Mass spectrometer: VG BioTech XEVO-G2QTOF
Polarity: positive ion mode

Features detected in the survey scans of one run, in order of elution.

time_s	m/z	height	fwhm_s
59	279.029	1.7e2	3
59	531.068	1.5e2	3
60	605.023	2.9e2	8
60	324.019	1.9e2	9
60	517.008	1.7e2	10
60	203.054	1.5e2	13
61	130.117	2.3e2	4
61	495.026	1.6e2	11
61	204.086	1.2e2	6
61	150.977	2.9e2	7
63	322.961	1.6e2	4
63	270.117	1.3e2	6
63	207.049	1.2e2	4
64	286.915	2.8e2	2
64	368.003	1.6e2	6
64	304.150	1.3e2	5
64	278.943	1.2e2	8
64	332.564	1.1e2	3
64	159.945	2.0e2	4
64	324.010	1.8e2	3
64	113.962	1.4e2	2
64	368.008	1.3e2	7
65	132.135	2.1e2	3
65	259.960	1.9e2	8
65	206.956	1.2e2	4
65	144.978	1.1e2	5
65	131.034	1.8e2	10
65	102.090	1.4e2	6
65	349.953	1.1e2	4
65	229.976	1.7e2	10
65	190.043	1.1e2	4
66	175.021	2.4e2	5
66	275.993	2.3e2	4
66	285.911	1.5e2	6
66	229.971	1.4e2	3
66	168.986	1.2e2	2
66	333.959	2.4e2	5
66	150.074	1.3e2	4
66	286.923	1.3e2	4
66	284.134	2.0e2	9
67	405.014	3.1e2	5
67	231.969	3.4e2	2
67	166.086	1.2e2	3
67	324.969	1.1e2	5
67	172.060	1.1e2	2
68	405.008	2.6e2	3
68	141.955	1.9e2	3
68	394.992	1.6e2	2
68	160.096	1.5e2	3
68	172.098	2.2e2	5
68	153.126	1.6e2	2
68	158.965	1.3e2	2
68	206.959	1.2e2	2
69	177.956	2.4e2	4
69	310.088	3.2e2	3
69	270.121	1.7e2	2
69	342.149	1.4e2	4
69	104.106	1.8e2	2
69	259.968	1.4e2	4
69	130.055	1.2e2	2
70	89.026	1.5e2	2
70	259.955	1.3e2	3
70	128.950	3.6e2	7
70	133.034	1.2e2	10
70	307.087	2.1e2	3
70	172.095	1.5e2	3
70	349.954	1.4e2	8
70	133.031	1.3e2	9
72	114.969	2.4e2	3
72	171.029	2.0e2	11
72	113.963	1.6e2	5
72	128.069	1.2e2	4
73	174.077	3.4e2	8
73	342.138	1.6e2	5
73	130.023	1.6e2	2
73	162.075	1.1e2	3
73	136.061	1.6e2	6
73	379.966	1.5e2	5
73	168.986	1.1e2	5
73	256.083	2.9e2	3
73	186.999	2.4e2	6
73	112.012	1.1e2	4
74	451.982	2.8e2	3
74	391.968	1.8e2	3
74	201.963	1.4e2	10
75	118.081	2.2e2	3
75	127.034	1.7e2	4
75	335.980	1.2e2	4
75	130.021	2.7e2	8
75	219.097	2.0e2	4
75	201.950	1.9e2	5
75	394.986	1.6e2	9
76	130.965	3.1e2	8
77	438.986	2.8e2	3
77	201.956	2.7e2	5
77	135.945	1.1e2	4
77	113.963	1.8e2	2
77	305.967	1.3e2	9
77	205.947	1.3e2	3
78	160.060	2.8e2	5
78	143.957	1.3e2	8
78	220.117	1.3e2	6
78	458.154	1.2e2	7
78	451.990	2.3e2	6
78	68.996	1.5e2	6
78	140.008	1.3e2	9
79	348.066	1.7e2	6
79	307.085	1.6e2	9
79	187.984	1.4e2	5
79	335.972	1.4e2	6
79	440.981	1.2e2	9
81	291.949	2.5e2	11
81	104.055	2.4e2	5
81	140.003	1.7e2	12
81	203.058	1.3e2	6
81	104.052	2.1e2	6
81	148.065	1.9e2	5
81	264.964	1.5e2	4
81	287.986	1.3e2	5
81	381.070	1.2e2	12
82	263.953	3.1e2	7
82	172.976	1.8e2	5
82	112.008	1.4e2	6
82	180.052	1.2e2	4
83	181.047	1.4e2	3
83	279.095	1.2e2	5
83	343.910	1.1e2	15
84	172.096	3.3e2	11
84	290.081	1.3e2	8
84	147.078	1.1e2	12
84	287.982	2.7e2	12
84	346.056	1.2e2	7
84	160.094	1.1e2	3
85	284.136	2.6e2	4
85	381.087	2.0e2	9
85	340.086	1.6e2	2
86	263.022	1.9e2	6
87	215.015	2.0e2	5
87	137.060	1.2e2	6
89	158.013	1.9e2	7
89	193.037	1.5e2	7
89	435.974	1.2e2	6
89	187.002	1.1e2	6
90	193.032	1.8e2	6
90	391.991	1.8e2	3
90	162.075	1.2e2	6
90	440.986	2.3e2	7
90	160.099	1.8e2	3
90	140.993	1.1e2	8
91	134.047	1.2e2	7
92	332.559	2.1e2	5
92	98.983	1.7e2	3
92	123.052	1.6e2	2
92	144.065	1.2e2	5
92	215.018	1.2e2	5
92	289.983	1.8e2	4
92	332.563	1.6e2	8
92	297.084	1.2e2	8
93	438.987	1.7e2	4
93	381.081	1.7e2	5
93	210.062	1.3e2	9
93	164.074	1.3e2	4
94	245.952	1.1e2	4
94	143.960	1.5e2	16
94	162.019	1.3e2	4
94	120.064	1.2e2	2
94	542.067	1.1e2	4
94	123.058	1.5e2	4
95	245.944	1.4e2	3
95	102.055	1.1e2	4
95	98.982	1.1e2	4
97	114.973	1.2e2	3
97	165.051	1.3e2	1
97	127.035	1.2e2	1
97	147.027	2.5e2	4
97	153.130	1.4e2	4
97	205.949	1.1e2	5
98	230.988	1.9e2	4
98	113.963	1.6e2	1
98	309.088	1.6e2	1
98	186.955	1.5e2	2
98	114.054	1.4e2	3
98	165.059	1.6e2	2
98	263.958	2.0e2	1
99	201.952	1.8e2	2
99	287.979	1.8e2	1
99	171.029	1.2e2	2
99	127.039	2.0e2	1
99	143.960	1.8e2	2
99	162.079	1.2e2	9
99	84.042	1.2e2	2
99	153.124	1.1e2	2
99	157.018	2.0e2	1
99	428.031	1.1e2	1
99	123.053	1.6e2	1
99	131.052	1.4e2	1
99	307.080	1.1e2	1
99	135.946	1.4e2	1
99	143.035	2.1e2	4
99	332.557	1.8e2	1
